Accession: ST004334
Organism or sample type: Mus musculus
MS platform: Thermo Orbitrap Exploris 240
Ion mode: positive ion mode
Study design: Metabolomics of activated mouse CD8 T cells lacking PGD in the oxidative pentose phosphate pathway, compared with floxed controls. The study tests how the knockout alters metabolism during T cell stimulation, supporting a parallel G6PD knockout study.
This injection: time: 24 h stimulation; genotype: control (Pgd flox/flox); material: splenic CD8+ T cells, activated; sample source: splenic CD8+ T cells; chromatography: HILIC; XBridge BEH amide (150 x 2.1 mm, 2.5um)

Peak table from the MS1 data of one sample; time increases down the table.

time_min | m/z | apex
2.45 | 267.172 | 1.2e5
2.45 | 220.145 | 1.2e5
2.45 | 461.384 | 1.1e5
2.45 | 389.327 | 1.1e5
2.45 | 326.306 | 1.0e5
2.45 | 308.168 | 8.8e4
2.45 | 458.255 | 8.5e4
2.45 | 252.172 | 8.4e4
2.45 | 444.275 | 7.5e4
2.45 | 518.494 | 7.2e4
2.45 | 191.179 | 6.1e4
2.45 | 149.059 | 6.1e4
2.47 | 209.154 | 6.0e5
2.47 | 238.253 | 5.1e5
2.47 | 669.206 | 5.1e5
2.47 | 522.437 | 4.8e5
2.47 | 433.353 | 3.5e5
2.47 | 392.374 | 3.3e5
2.47 | 258.221 | 3.3e5
2.47 | 251.164 | 2.5e5
2.47 | 213.184 | 2.4e5
2.47 | 268.263 | 2.1e5
2.47 | 291.116 | 2.0e5
2.47 | 334.332 | 2.0e5
2.47 | 312.290 | 1.7e5
2.47 | 182.154 | 1.1e5
2.47 | 347.316 | 1.0e5
2.47 | 550.469 | 8.1e4
2.47 | 586.167 | 7.1e4
2.47 | 228.232 | 6.7e4
2.47 | 494.231 | 6.3e4
2.49 | 256.264 | 6.8e5
2.49 | 391.342 | 6.1e5
2.49 | 330.228 | 6.0e5
2.49 | 378.358 | 5.7e5
2.49 | 123.080 | 4.1e5
2.49 | 282.279 | 3.5e5
2.49 | 242.247 | 2.3e5
2.49 | 245.128 | 1.8e5
2.49 | 333.300 | 1.8e5
2.49 | 237.148 | 1.7e5
2.49 | 352.321 | 1.5e5
2.49 | 199.169 | 1.1e5
2.49 | 577.520 | 1.1e5
2.49 | 275.258 | 1.1e5
2.49 | 320.316 | 9.5e4
2.49 | 157.086 | 8.0e4
2.49 | 137.096 | 7.4e4
2.49 | 415.038 | 6.8e4
2.49 | 235.133 | 6.3e4
2.50 | 494.406 | 7.5e5
2.50 | 436.400 | 2.9e5
2.50 | 295.261 | 2.7e5
2.50 | 167.143 | 2.6e5
2.50 | 599.391 | 2.4e5
2.50 | 185.153 | 2.1e5
2.50 | 123.117 | 2.0e5
2.50 | 484.191 | 1.8e5
2.50 | 384.311 | 1.4e5
2.50 | 327.228 | 1.3e5
2.50 | 121.101 | 1.1e5
2.50 | 267.159 | 1.1e5
2.50 | 294.152 | 1.1e5
2.50 | 399.326 | 1.0e5
2.50 | 284.259 | 9.1e4
2.50 | 402.228 | 7.3e4
2.50 | 309.206 | 5.4e4
2.52 | 300.217 | 6.5e5
2.52 | 364.343 | 6.3e5
2.52 | 422.385 | 6.2e5
2.52 | 350.327 | 5.2e5
2.52 | 213.148 | 4.8e5
2.52 | 255.159 | 3.7e5
2.52 | 230.175 | 3.7e5
2.52 | 566.463 | 3.6e5
2.52 | 195.137 | 3.6e5
2.52 | 319.285 | 2.4e5
2.52 | 367.336 | 2.0e5
2.52 | 356.280 | 1.7e5
2.52 | 313.322 | 1.6e5
2.52 | 269.165 | 1.6e5
2.52 | 203.139 | 1.3e5
2.52 | 399.311 | 1.3e5
2.52 | 183.138 | 1.2e5
2.52 | 431.069 | 1.2e5
2.52 | 421.352 | 1.1e5
2.52 | 414.406 | 9.1e4
2.52 | 218.190 | 8.0e4
2.52 | 512.148 | 7.0e4
2.54 | 400.306 | 5.2e5
2.54 | 273.091 | 4.6e5
2.54 | 272.186 | 4.5e5
2.54 | 398.342 | 4.5e5
2.54 | 480.427 | 3.4e5
2.54 | 276.232 | 3.0e5
2.54 | 401.410 | 2.7e5
2.54 | 428.337 | 2.4e5
2.54 | 204.174 | 1.8e5
2.54 | 227.658 | 1.6e5
2.54 | 328.321 | 1.4e5
2.54 | 298.274 | 1.4e5
2.54 | 794.571 | 1.4e5
2.54 | 258.170 | 1.3e5
2.54 | 283.190 | 1.2e5
2.54 | 223.169 | 1.2e5
2.54 | 225.148 | 1.1e5
2.54 | 169.122 | 1.1e5
2.54 | 247.226 | 1.0e5
2.54 | 284.186 | 9.7e4
2.54 | 153.127 | 9.0e4
2.54 | 179.106 | 8.6e4
2.54 | 295.190 | 8.6e4
2.54 | 241.180 | 8.5e4
2.54 | 237.184 | 8.3e4
2.54 | 328.248 | 8.2e4
2.54 | 344.279 | 6.5e4
2.55 | 158.154 | 7.2e5
2.55 | 524.453 | 4.4e5
2.55 | 652.295 | 4.4e5
2.55 | 610.489 | 4.3e5
2.55 | 472.364 | 3.6e5
2.55 | 226.159 | 3.1e5
2.55 | 181.122 | 2.6e5
2.55 | 554.176 | 2.6e5
2.55 | 768.553 | 2.5e5
2.55 | 628.195 | 2.2e5
2.55 | 464.374 | 2.1e5
2.55 | 199.133 | 2.0e5
2.55 | 308.280 | 1.9e5
2.55 | 694.454 | 1.9e5
2.55 | 291.253 | 1.8e5
2.55 | 702.215 | 1.5e5
2.55 | 225.185 | 1.4e5
2.55 | 286.238 | 1.3e5
2.55 | 458.349 | 1.3e5
2.55 | 244.154 | 1.2e5
2.55 | 254.248 | 1.2e5
2.55 | 334.223 | 1.2e5
2.55 | 316.248 | 1.2e5
2.55 | 796.586 | 1.1e5
2.55 | 335.279 | 1.1e5
2.55 | 330.264 | 1.0e5
2.55 | 239.200 | 9.9e4
2.55 | 171.138 | 9.3e4
2.55 | 332.243 | 9.2e4
2.55 | 272.222 | 9.1e4
2.55 | 139.112 | 9.0e4
2.55 | 192.138 | 8.3e4
2.55 | 286.274 | 7.7e4
2.57 | 504.296 | 7.2e5
2.57 | 281.138 | 7.2e5
2.57 | 532.327 | 4.2e5
2.57 | 295.118 | 3.7e5
2.57 | 397.201 | 3.7e5
2.57 | 171.101 | 2.5e5
2.57 | 654.516 | 2.5e5
2.57 | 573.355 | 2.3e5
2.57 | 502.374 | 2.2e5
2.57 | 553.328 | 2.2e5
2.57 | 453.168 | 1.8e5
2.57 | 536.211 | 1.7e5
2.57 | 367.132 | 1.6e5
2.57 | 216.159 | 1.5e5
2.57 | 209.117 | 1.4e5
2.57 | 167.107 | 1.2e5
2.57 | 155.107 | 1.1e5
2.57 | 169.086 | 1.1e5
2.57 | 200.164 | 1.0e5
2.57 | 525.297 | 1.0e5
2.57 | 211.169 | 9.6e4
2.57 | 346.259 | 7.9e4
2.57 | 358.259 | 7.2e4
2.57 | 362.254 | 6.7e4
2.59 | 529.328 | 6.8e5
2.59 | 546.307 | 6.0e5
2.59 | 626.484 | 5.2e5
2.59 | 502.281 | 4.6e5
2.59 | 357.049 | 2.2e5
2.59 | 516.390 | 1.9e5
2.59 | 177.091 | 1.8e5
2.59 | 135.080 | 1.8e5
2.59 | 766.560 | 1.8e5
2.59 | 239.164 | 1.8e5
2.59 | 209.165 | 1.7e5
2.59 | 461.290 | 1.6e5
2.59 | 241.184 | 1.5e5
2.59 | 780.570 | 1.5e5
2.59 | 674.316 | 1.4e5
2.59 | 288.181 | 1.4e5
2.59 | 410.348 | 1.4e5
2.59 | 141.091 | 1.3e5
2.59 | 125.096 | 1.3e5
2.59 | 486.266 | 1.3e5
2.59 | 185.117 | 1.3e5
2.59 | 744.555 | 1.2e5
2.59 | 153.091 | 1.0e5
2.59 | 239.128 | 9.5e4
2.59 | 474.285 | 9.2e4
2.59 | 312.217 | 7.1e4
2.59 | 819.580 | 6.9e4
